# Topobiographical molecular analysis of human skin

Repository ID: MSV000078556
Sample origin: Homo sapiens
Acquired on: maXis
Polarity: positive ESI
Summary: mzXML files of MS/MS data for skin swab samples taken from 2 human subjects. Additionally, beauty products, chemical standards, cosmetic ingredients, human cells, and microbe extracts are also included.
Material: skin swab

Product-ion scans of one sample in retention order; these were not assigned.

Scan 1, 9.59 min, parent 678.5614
| m/z | rel. int. |
|---|---|
| 365.1367 | 100 |
| 337.1052 | 42 |
| 366.1399 | 15 |
| 338.1083 | 10 |
| 367.1389 | 3 |
| 676.6139 | 3 |
| 309.2805 | 3 |
| 173.1519 | 2 |
| 675.5142 | 2 |
| 115.1108 | 1 |
| 676.9831 | 1 |
| 243.1009 | 1 |
| 676.4924 | 1 |
| 233.1792 | 1 |

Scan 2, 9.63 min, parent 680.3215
| m/z | rel. int. |
|---|---|
| 365.1361 | 100 |
| 337.1037 | 45 |
| 366.1387 | 24 |
| 338.1064 | 9 |
| 367.1418 | 4 |
| 339.1083 | 3 |
| 243.0972 | 2 |
| 368.1407 | 2 |
| 173.1541 | 2 |
| 283.2614 | 2 |
| 678.5132 | 2 |
| 663.5695 | 1 |
| 551.3216 | 1 |

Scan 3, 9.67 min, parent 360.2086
| m/z | rel. int. |
|---|---|
| 163.0759 | 100 |
| 105.0331 | 24 |
| 164.0789 | 10 |
| 106.0347 | 2 |
| 165.0832 | 1 |

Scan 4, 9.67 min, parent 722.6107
| m/z | rel. int. |
|---|---|
| 720.6330 | 100 |
| 283.2608 | 89 |
| 381.1073 | 76 |
| 719.5381 | 49 |
| 284.2640 | 41 |
| 719.0443 | 40 |
| 115.1102 | 39 |
| 719.6121 | 35 |
| 382.1130 | 30 |
| 720.0000 | 30 |
| 383.1187 | 29 |
| 720.5099 | 29 |
| 716.5244 | 27 |
| 455.0838 | 26 |

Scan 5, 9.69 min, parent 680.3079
| m/z | rel. int. |
|---|---|
| 365.1363 | 100 |
| 337.1051 | 54 |
| 366.1393 | 24 |
| 338.1073 | 11 |
| 367.1440 | 4 |
| 678.5655 | 1 |
| 283.2612 | 1 |
| 365.0616 | 1 |
| 284.2655 | 1 |
| 676.5900 | 1 |

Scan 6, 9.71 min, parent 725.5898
| m/z | rel. int. |
|---|---|
| 723.0527 | 100 |
| 722.5484 | 72 |
| 723.5546 | 40 |
| 724.0536 | 24 |
| 117.0896 | 11 |
| 115.1124 | 10 |
| 173.1511 | 10 |
| 381.1121 | 10 |
| 175.1371 | 10 |
| 714.5371 | 9 |
| 233.1752 | 8 |
| 722.3291 | 7 |
| 231.1975 | 6 |
| 298.7390 | 6 |

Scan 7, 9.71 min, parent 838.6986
| m/z | rel. int. |
|---|---|
| 836.7166 | 100 |
| 309.2774 | 72 |
| 836.0784 | 55 |
| 173.1528 | 39 |
| 830.0913 | 39 |
| 115.1106 | 38 |
| 408.4068 | 36 |
| 830.6718 | 34 |
| 833.9527 | 32 |
| 340.9799 | 31 |
| 407.2961 | 31 |
| 145.1208 | 30 |
| 174.1581 | 30 |
| 338.1128 | 30 |

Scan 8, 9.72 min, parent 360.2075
| m/z | rel. int. |
|---|---|
| 163.0758 | 100 |
| 105.0335 | 21 |
| 164.0790 | 13 |
| 106.0368 | 1 |
| 107.9663 | 1 |

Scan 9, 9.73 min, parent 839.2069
| m/z | rel. int. |
|---|---|
| 115.1108 | 100 |
| 117.0908 | 64 |
| 115.0739 | 45 |
| 836.1229 | 43 |
| 123.9401 | 41 |
| 175.1317 | 39 |
| 309.2780 | 36 |
| 173.1546 | 35 |
| 836.5480 | 33 |
| 289.2324 | 29 |
| 310.2811 | 28 |
| 348.7665 | 28 |
| 233.1225 | 26 |
| 311.2238 | 26 |

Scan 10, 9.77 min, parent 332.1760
| m/z | rel. int. |
|---|---|
| 149.0597 | 100 |
| 105.0340 | 29 |
| 150.0641 | 12 |
| 106.0373 | 9 |
| 148.8520 | 3 |
| 100.0313 | 2 |
| 267.1216 | 2 |
| 195.9635 | 2 |
| 231.2139 | 2 |
| 151.0895 | 2 |
| 315.1203 | 2 |
| 122.8601 | 2 |

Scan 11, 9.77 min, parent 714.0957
| m/z | rel. int. |
|---|---|
| 173.1529 | 100 |
| 115.1101 | 59 |
| 327.7612 | 52 |
| 117.0884 | 43 |
| 356.7897 | 41 |
| 712.4952 | 40 |
| 323.2578 | 39 |
| 711.5853 | 34 |
| 241.2085 | 33 |
| 711.6335 | 32 |
| 483.3801 | 31 |
| 177.0909 | 30 |
| 307.2638 | 30 |
| 231.1954 | 29 |

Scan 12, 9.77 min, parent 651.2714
| m/z | rel. int. |
|---|---|
| 337.1041 | 100 |
| 338.1077 | 18 |
| 255.2313 | 12 |
| 309.2806 | 6 |
| 339.1057 | 6 |
| 295.1924 | 4 |
| 310.2916 | 3 |
| 648.5788 | 3 |
| 325.3114 | 3 |
| 301.2112 | 3 |
| 161.0987 | 3 |
| 183.1008 | 3 |
| 649.5692 | 3 |
| 311.9222 | 3 |

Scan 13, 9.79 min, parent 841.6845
| m/z | rel. int. |
|---|---|
| 839.1393 | 100 |
| 838.6328 | 80 |
| 839.6388 | 78 |
| 840.1399 | 45 |
| 173.1548 | 30 |
| 115.1106 | 19 |
| 233.1707 | 16 |
| 838.8504 | 12 |
| 117.0932 | 11 |
| 232.1973 | 11 |
| 409.2705 | 11 |
| 269.2507 | 10 |
| 727.4969 | 9 |
| 231.1973 | 9 |

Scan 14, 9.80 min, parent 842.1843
| m/z | rel. int. |
|---|---|
| 839.6406 | 100 |
| 839.1362 | 97 |
| 838.6385 | 66 |
| 117.0892 | 29 |
| 840.1370 | 29 |
| 115.1126 | 29 |
| 173.1522 | 23 |
| 233.1728 | 16 |
| 840.6364 | 15 |
| 159.1387 | 13 |
| 838.9654 | 11 |
| 268.9668 | 10 |
| 193.1458 | 10 |
| 232.1976 | 10 |

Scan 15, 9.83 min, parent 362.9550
| m/z | rel. int. |
|---|---|
| 163.0750 | 100 |
| 164.0790 | 49 |
| 105.0324 | 19 |
| 344.1548 | 19 |
| 226.9505 | 13 |
| 106.0366 | 11 |
| 165.0824 | 10 |
| 123.9422 | 6 |
| 361.2368 | 6 |
| 197.9751 | 5 |
| 91.0515 | 5 |
| 141.1152 | 5 |
| 151.0746 | 5 |
| 244.0977 | 5 |

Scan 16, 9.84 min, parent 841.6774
| m/z | rel. int. |
|---|---|
| 839.1372 | 100 |
| 838.6336 | 78 |
| 839.6400 | 43 |
| 231.1974 | 28 |
| 840.1430 | 25 |
| 115.1097 | 22 |
| 117.0923 | 14 |
| 173.1525 | 13 |
| 233.1779 | 13 |
| 406.3357 | 12 |
| 337.1076 | 11 |
| 664.6055 | 9 |
| 203.1616 | 8 |
| 838.0677 | 8 |

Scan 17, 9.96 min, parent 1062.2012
| m/z | rel. int. |
|---|---|
| 141.1131 | 100 |
| 142.1178 | 18 |
| 112.0853 | 14 |
| 853.5003 | 9 |
| 98.0724 | 8 |
| 107.0483 | 8 |
| 638.3659 | 8 |
| 923.5244 | 8 |
| 185.0943 | 8 |
| 195.1211 | 8 |
| 433.6644 | 8 |
| 568.3352 | 8 |
| 115.0547 | 7 |
| 179.0716 | 7 |

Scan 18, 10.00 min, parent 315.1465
| m/z | rel. int. |
|---|---|
| 149.0592 | 100 |
| 105.0328 | 53 |
| 150.0644 | 14 |
| 151.1481 | 7 |
| 293.8926 | 7 |
| 163.0831 | 6 |
| 250.9102 | 6 |
| 247.0723 | 6 |
| 212.0531 | 6 |
| 215.0183 | 6 |
| 247.0048 | 5 |

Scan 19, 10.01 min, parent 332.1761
| m/z | rel. int. |
|---|---|
| 149.0593 | 100 |
| 105.0332 | 28 |
| 106.0359 | 11 |
| 150.0628 | 9 |
| 281.8873 | 5 |
| 272.9105 | 4 |
| 293.8585 | 4 |
| 121.0662 | 4 |
| 208.8746 | 4 |
| 283.9004 | 4 |
| 289.9115 | 4 |
| 253.8444 | 4 |
| 275.8976 | 4 |
| 148.0839 | 4 |

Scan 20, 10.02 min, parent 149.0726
| m/z | rel. int. |
|---|---|
| 149.0711 | 100 |
| 105.0412 | 40 |
| 124.9747 | 6 |
| 96.9696 | 6 |
| 112.9636 | 5 |
| 121.9855 | 5 |
| 130.0205 | 5 |
| 130.9765 | 5 |
| 107.9618 | 5 |
| 128.9613 | 5 |
| 114.9807 | 5 |
| 89.9486 | 5 |
| 104.9626 | 5 |
| 106.0451 | 5 |

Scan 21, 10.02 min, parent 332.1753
| m/z | rel. int. |
|---|---|
| 149.0718 | 100 |
| 105.0416 | 36 |
| 150.0760 | 20 |
| 151.1968 | 4 |
| 153.1049 | 4 |
| 219.9215 | 4 |
| 285.9469 | 4 |
| 148.9560 | 4 |
| 234.0739 | 4 |
| 244.9195 | 4 |
| 128.9783 | 4 |
| 289.8941 | 4 |
| 230.0095 | 3 |
| 230.9029 | 3 |
